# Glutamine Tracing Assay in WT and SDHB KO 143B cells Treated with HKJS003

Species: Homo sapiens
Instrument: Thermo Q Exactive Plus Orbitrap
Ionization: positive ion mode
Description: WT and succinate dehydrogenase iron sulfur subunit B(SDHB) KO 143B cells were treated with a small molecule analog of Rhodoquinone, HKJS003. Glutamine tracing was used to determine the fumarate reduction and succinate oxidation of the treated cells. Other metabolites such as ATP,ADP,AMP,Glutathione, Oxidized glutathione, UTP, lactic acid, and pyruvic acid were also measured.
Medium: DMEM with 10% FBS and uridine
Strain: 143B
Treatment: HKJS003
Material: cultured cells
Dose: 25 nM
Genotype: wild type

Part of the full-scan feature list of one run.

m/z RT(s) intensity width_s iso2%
74.097 9 7.8e6 16 -
104.107 20 1.8e6 6 -
74.097 22 7.8e6 10 -
74.097 28 6.7e6 9 -
136.062 31 9.6e5 7 -
88.076 37 3.0e6 18 -
136.062 38 9.5e5 6 -
154.990 42 6.6e5 6 -
74.097 47 7.2e6 10 -
113.108 58 8.6e5 54 -
130.159 63 2.5e7 63 -
88.076 63 3.1e6 26 -
136.062 67 1.0e6 9 -
74.097 72 7.6e6 25 -
131.163 72 1.9e6 45 -
157.170 76 2.2e6 61 -
136.062 79 1.0e6 18 -
74.097 82 6.9e6 7 -
139.123 82 6.0e5 10 -
74.097 92 6.9e6 9 -
136.062 95 1.1e6 12 -
74.097 96 8.1e6 16 -
104.107 96 1.5e6 7 -
139.123 96 6.5e5 19 -
113.108 102 7.9e5 6 -
136.062 107 1.0e6 13 -
74.097 111 7.0e6 7 -
339.289 112 7.3e5 9 -
708.512 117 6.2e5 9 -
663.454 118 5.7e5 10 13
766.537 118 4.5e5 9 -
680.481 118 4.3e5 10 -
724.528 118 4.0e5 10 21
391.284 120 3.7e6 10 -
436.342 120 1.7e6 10 5
149.023 120 1.5e6 10 -
806.569 121 1.2e6 12 -
832.585 121 1.0e6 12 -
834.599 121 8.9e5 12 -
792.589 121 6.3e5 13 -
744.554 121 5.7e5 16 -
836.615 121 4.5e5 14 -
758.570 123 8.4e6 14 -
784.585 123 3.3e6 14 -
808.585 123 2.3e6 13 -
782.569 123 1.8e6 13 -
730.539 123 1.4e6 12 -
810.600 123 1.4e6 14 -
768.589 123 1.3e6 14 -
536.166 123 1.1e6 17 30
376.259 123 9.2e5 10 -
770.604 123 8.5e5 16 -
794.604 123 8.5e5 13 -
756.554 123 7.8e5 13 -
780.554 123 5.5e5 13 -
716.559 123 4.5e5 14 -
84.285 123 4.1e5 13 -
760.585 124 1.5e7 17 21
786.601 124 1.2e7 16 20
732.554 124 1.1e7 13 24
718.575 124 3.3e6 14 17
393.286 124 1.9e6 9 -
744.590 124 1.7e6 16 -
706.538 124 1.6e6 14 27
704.523 124 1.6e6 12 -
610.184 124 1.2e6 22 36
746.569 124 1.1e6 16 21
772.621 124 1.0e6 20 -
764.598 124 8.7e5 17 41
354.091 124 8.4e5 10 -
772.584 124 8.0e5 14 -
736.568 124 7.3e5 13 44
84.509 124 7.1e5 16 -
678.507 124 5.6e5 12 23
87.400 124 5.5e5 12 -
81.395 124 5.3e5 13 -
796.620 124 5.3e5 17 29
692.559 124 5.2e5 17 22
814.632 124 4.6e5 19 22
184.073 124 4.5e5 19 -
746.606 125 4.0e6 19 14
684.203 125 6.8e5 35 49
431.095 127 1.3e6 10 -
774.598 127 4.3e5 19 -
701.559 128 5.6e5 13 -
774.636 128 5.1e5 26 -
703.575 130 2.6e6 14 17
331.205 133 1.4e6 9 -
221.154 134 7.8e5 9 -
380.164 136 1.6e7 9 4
335.106 136 1.2e7 9 5
160.043 136 1.2e7 9 4
176.071 136 6.3e6 9 -
522.356 136 1.5e6 10 -
524.372 136 1.1e6 10 11
114.038 136 9.5e5 9 -
357.088 136 8.2e5 7 -
352.132 136 4.3e5 9 -
510.392 137 3.9e5 10 13
496.340 138 2.3e6 10 15
74.097 140 7.0e6 16 -
273.091 140 3.2e6 13 2
482.361 140 1.0e6 10 10
309.127 141 1.1e6 9 4
282.279 141 4.7e5 14 -
300.290 143 1.1e6 13 -
226.180 143 9.5e5 7 -
244.191 143 6.0e5 9 -
343.296 146 6.4e5 9 -
176.074 150 5.8e5 6 -
239.149 152 8.5e5 6 -
195.123 154 5.8e5 19 -
88.076 160 3.1e6 52 -
114.092 162 8.1e5 19 -
74.097 163 8.1e6 9 -
104.107 163 1.0e6 12 -
160.076 165 5.6e6 13 -
100.113 170 4.3e5 134 -
74.097 172 7.4e6 10 -
88.076 172 3.3e6 23 -
298.097 184 2.8e6 19 9
136.062 185 1.2e6 106 -
74.097 186 6.7e6 7 -
88.076 188 3.1e6 12 -
174.055 189 8.9e5 23 -
79.022 197 2.6e6 17 5
123.056 198 8.0e6 13 -
74.097 200 6.5e6 4 -
104.107 200 1.1e6 7 -
113.108 201 7.2e5 10 -
167.093 205 9.9e6 15 1
88.076 207 3.1e6 12 -
263.096 210 5.2e5 19 -
100.113 210 4.1e5 7 -
74.097 211 7.0e6 20 -
456.126 211 4.7e5 48 -
178.123 213 1.3e7 65 1
83.061 213 5.8e5 129 -
88.076 214 3.0e6 10 -
104.107 214 1.2e6 15 -
246.170 214 6.9e5 26 -
86.097 214 6.1e5 15 -
139.050 218 4.0e5 9 -
121.040 224 6.1e5 19 -
139.050 224 4.5e5 13 -
113.108 226 6.8e5 7 -
134.060 230 7.9e5 7 -
170.081 232 3.4e7 15 1
152.071 232 4.4e6 15 -
88.076 232 2.9e6 12 -
271.075 232 2.6e6 22 4
104.107 233 2.4e6 6 -
113.108 234 7.0e5 9 -
130.159 237 9.0e6 95 -
168.066 237 9.8e5 16 26
150.055 239 9.2e5 15 -
128.954 239 4.4e5 113 -
150.113 243 4.7e5 22 -
232.154 246 3.9e6 23 -
234.161 248 1.2e6 23 -
268.104 256 6.4e5 17 -
222.116 261 1.9e6 19 5
74.097 265 7.4e6 7 -
74.097 268 7.4e6 17 -
136.062 268 1.8e6 52 -
220.118 272 5.1e7 22 1
242.100 272 6.3e6 23 1
202.108 272 1.7e6 20 -
184.097 272 6.5e5 20 -
136.062 274 2.4e6 16 5
170.081 274 1.5e6 14 -
353.117 274 5.1e5 30 -
83.061 276 5.6e5 78 -
264.082 276 4.1e5 26 -
118.087 279 6.7e6 67 -
198.088 279 1.7e6 22 -
115.070 279 9.2e5 6 -
136.048 282 1.2e6 7 5
118.087 284 6.8e6 16 -
104.107 284 1.4e6 6 -
227.125 284 7.6e5 10 -
137.046 284 7.2e5 19 -
121.084 285 2.3e6 6 -
115.064 285 4.0e5 14 -
114.067 287 3.6e7 14 -
118.065 287 1.2e6 6 -
218.139 288 2.6e6 19 2
149.060 288 5.5e5 6 -
149.060 291 1.1e6 10 -
120.081 292 7.2e7 13 -
74.097 292 7.7e6 14 -
103.055 292 4.3e6 11 -
144.081 292 2.4e6 13 -
210.050 292 9.6e5 20 -
107.050 292 7.1e5 13 -
86.061 292 5.7e5 24 -
207.113 292 5.2e5 13 -
188.068 292 5.1e5 11 -
91.055 292 4.9e5 14 -
166.086 294 1.1e8 13 -
234.077 294 3.1e6 17 4
118.066 294 2.0e6 10 10
136.062 294 1.1e6 10 -
190.086 294 9.3e5 13 -
131.049 294 8.3e5 10 -
250.051 294 8.2e5 20 10
167.084 294 6.5e5 14 -
88.076 295 3.6e6 53 -
158.118 295 4.6e5 17 -
121.078 295 4.4e5 7 -
241.155 297 4.7e5 19 -
104.071 298 6.9e5 123 -
141.066 302 5.5e5 20 -
139.098 304 1.4e6 12 -
113.108 304 8.1e5 75 -
74.097 307 7.3e6 7 -
90.092 307 6.3e5 43 -
104.107 307 5.5e5 10 -
128.954 310 4.1e5 12 -
74.097 311 7.7e6 9 -
88.076 311 3.4e6 9 -
112.051 312 2.5e6 16 4
113.048 312 8.5e5 13 -
86.097 314 3.3e6 6 -
87.094 318 2.4e6 6 -
262.165 318 5.6e5 19 -
83.061 318 5.4e5 19 -
228.098 320 8.1e5 16 -
209.092 321 1.5e6 13 -
192.066 321 4.9e5 13 -
86.097 322 2.2e7 6 -
173.129 322 6.0e5 16 -
130.159 324 8.9e6 10 -
87.094 324 3.9e6 9 -
134.102 324 7.9e5 10 10
104.107 324 6.4e5 10 -
176.066 324 5.0e5 30 -
132.097 324 4.9e5 11 -
221.092 324 4.6e5 16 -
86.097 325 2.4e7 19 -
144.982 325 4.4e5 241 -
114.067 327 1.3e6 58 -
124.087 327 9.6e5 17 -
104.071 327 9.2e5 14 -
113.108 327 9.1e5 20 -
220.118 327 8.1e5 6 -
168.077 327 6.7e5 16 -
74.097 328 9.1e6 17 -
88.076 328 3.7e6 16 -
101.108 328 5.1e5 13 -
95.061 328 4.9e5 141 -
74.097 333 8.7e6 9 -
168.090 333 3.3e6 16 -
89.055 333 9.2e5 19 -
190.074 333 8.5e5 17 -
104.107 333 7.6e5 9 -
152.057 333 4.2e5 7 -
226.108 334 1.0e7 17 1
208.085 334 5.4e5 19 -
248.090 335 5.7e6 17 2
136.064 335 1.9e6 19 -
225.105 335 4.3e5 17 -
133.032 337 7.6e5 4 -
264.064 337 7.1e5 19 -
152.057 337 4.4e5 9 -
204.123 338 2.8e7 16 2
74.097 338 8.6e6 4 -
137.046 341 6.4e5 16 -
130.087 341 4.5e5 17 -
132.102 343 7.2e7 16 1
86.097 343 3.8e7 10 1
87.094 343 8.1e6 10 -
133.105 343 4.8e6 16 1
141.066 343 9.0e5 17 -
123.056 343 6.2e5 26 -
133.099 344 1.5e7 14 -
291.070 344 6.2e5 16 17
114.092 344 4.9e5 102 -
88.076 345 3.7e6 13 -
102.055 345 6.5e5 7 -
118.087 347 7.8e7 16 -
86.097 347 3.2e7 7 -
151.062 347 2.1e6 14 4
104.107 347 1.6e6 6 -
150.058 348 3.8e7 14 5
133.032 348 1.3e7 14 5
104.053 348 3.6e6 14 5
151.055 348 7.7e5 13 -
194.022 348 5.3e5 19 -
87.027 348 4.2e5 13 -
227.079 350 4.0e5 16 -
188.071 351 1.1e7 14 -
205.097 351 1.0e7 14 -
218.080 351 9.0e5 14 -
104.071 351 7.7e5 30 -
249.061 351 5.5e5 14 -
146.060 351 5.2e5 14 -
75.100 351 4.7e5 21 -
159.092 351 3.9e5 14 -
250.051 353 6.4e5 37 11
196.098 354 1.5e6 16 7
248.149 355 4.1e5 16 13
130.159 357 1.1e7 85 -
104.107 357 8.5e5 7 -
139.123 357 5.4e5 55 -
74.097 358 9.7e6 7 -
88.076 360 3.6e6 7 -
139.050 361 3.9e6 14 -
74.097 367 1.1e7 10 -
154.087 367 4.0e5 6 -
88.076 368 3.7e6 19 -
112.051 368 1.2e6 12 -
90.092 368 7.8e5 65 -
244.093 368 4.8e5 13 -
282.120 370 8.0e5 14 -
266.075 370 5.3e5 14 -
74.097 373 1.1e7 6 -
113.108 374 1.2e6 23 -
128.954 374 8.0e5 25 -
74.097 376 1.3e7 10 -
72.081 380 2.1e6 6 -
113.108 380 1.3e6 7 -
104.107 381 6.5e5 6 -
104.071 383 1.2e6 13 -
130.087 384 5.7e5 7 -
203.139 386 7.4e5 14 10
119.084 387 2.9e6 6 -
114.067 387 7.7e5 12 -
111.092 387 7.2e5 69 -
100.113 387 6.1e5 177 -
72.081 389 1.4e7 7 -
118.087 390 4.9e7 9 -
113.108 390 1.7e6 9 -
130.087 390 8.6e5 10 -
244.079 390 5.0e5 17 -
159.113 390 4.0e5 14 -
72.081 392 1.7e7 10 -
119.084 392 3.4e6 13 -
73.079 392 1.5e6 12 -
162.050 392 8.2e5 14 -
139.123 392 6.6e5 29 -
129.103 392 4.0e5 19 -
122.085 393 9.4e5 4 -
90.092 393 7.9e5 17 -
119.081 396 8.1e5 7 -
88.076 397 3.9e6 19 -
119.090 397 1.7e6 7 -
117.074 397 1.3e6 6 -
73.079 397 6.8e5 7 -
121.082 397 4.2e5 4 -
75.076 399 1.1e6 6 -
100.113 399 6.6e5 30 -
306.081 399 6.1e5 13 -
119.075 399 5.7e5 6 -
70.066 400 3.0e6 6 -
104.107 400 1.7e6 6 -
88.076 402 3.5e6 6 -
117.068 403 1.6e7 7 -
74.079 405 4.6e6 7 -
88.076 405 3.6e6 7 -
116.066 405 8.9e5 10 -
160.035 405 4.1e5 16 -
120.084 406 2.9e6 10 -
138.053 406 4.5e5 13 -
116.071 407 1.5e8 13 2
121.088 407 6.7e7 13 -
122.085 407 5.9e7 14 -
117.068 407 2.0e7 9 14
119.081 407 1.2e7 13 -
117.074 407 1.0e7 10 27
120.078 407 1.0e7 14 5
70.066 407 6.5e6 9 18
75.076 407 5.2e6 13 -
71.063 407 1.4e6 14 -
111.092 407 8.7e5 26 -
73.070 407 8.6e5 11 -
157.097 407 8.2e5 14 -
162.114 407 4.2e5 13 -
163.111 407 4.2e5 14 -
74.097 409 1.3e7 7 -
189.124 409 6.0e5 14 -
123.044 410 2.2e6 17 -
116.074 410 6.2e5 16 -
170.093 412 4.1e6 16 -
147.044 412 1.3e6 16 -
119.049 412 1.2e6 16 6
146.165 412 9.4e5 99 -
91.055 412 7.4e5 17 -
158.092 412 4.5e5 11 -
182.081 413 2.3e7 17 -
74.097 413 1.4e7 7 -
136.076 413 5.9e6 17 -
165.055 413 5.6e6 17 -
234.077 413 2.6e6 37 -
226.045 413 1.7e6 19 -
250.051 413 1.3e6 23 -
114.067 413 8.6e5 33 -
241.155 413 4.5e5 14 -
139.123 417 8.2e5 20 -
122.082 420 8.2e5 12 -
